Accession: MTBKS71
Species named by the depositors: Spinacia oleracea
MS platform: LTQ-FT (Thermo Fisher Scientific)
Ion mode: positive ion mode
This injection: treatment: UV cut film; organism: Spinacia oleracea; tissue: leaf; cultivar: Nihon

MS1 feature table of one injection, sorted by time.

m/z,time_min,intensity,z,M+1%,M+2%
921.444,47.31,8.3e3,-,-,-
350.117,47.38,1.8e4,-,-,-
691.106,47.41,1.3e4,-,-,-
1071.570,47.41,1.2e4,3,170,-
552.887,47.41,1.1e4,-,-,-
691.049,47.47,1.5e4,-,-,-
614.267,47.47,1.5e4,-,-,-
691.074,47.54,1.7e4,-,-,-
394.904,47.54,1.1e4,-,-,-
614.287,47.73,1.9e4,-,-,-
353.269,47.73,1.6e4,1,21,-
780.546,47.73,1.2e4,-,-,-
921.419,47.73,1.2e4,-,-,-
1105.689,47.73,1.1e4,-,-,-
502.600,47.73,1.1e4,-,-,-
1382.090,47.73,1.0e4,-,-,-
552.860,47.76,1.4e4,-,-,-
394.901,47.76,1.1e4,-,-,-
425.279,47.76,1.0e4,-,-,-
460.717,47.76,9.5e3,-,-,-
647.545,47.76,8.1e3,1,59,-
541.282,47.83,1.9e4,-,-,-
691.051,47.89,1.5e4,-,-,-
789.766,47.89,8.4e3,-,-,-
614.268,47.92,1.5e4,-,-,-
552.844,47.92,1.3e4,-,-,-
502.585,47.92,1.0e4,-,-,-
1105.658,47.92,9.0e3,-,-,-
425.271,47.92,8.6e3,-,-,-
460.705,47.92,8.5e3,-,-,-
618.425,47.96,9.1e3,-,-,-
617.515,47.96,8.2e3,1,43,-
541.283,48.02,1.7e4,-,-,-
691.088,48.02,1.3e4,-,-,-
789.808,48.02,1.1e4,-,-,-
552.871,48.02,9.3e3,-,-,-
1105.714,48.02,9.1e3,-,-,-
394.912,48.02,8.4e3,-,-,-
1184.170,48.08,2.5e4,1,44,-
1097.622,48.11,1.0e4,-,-,-
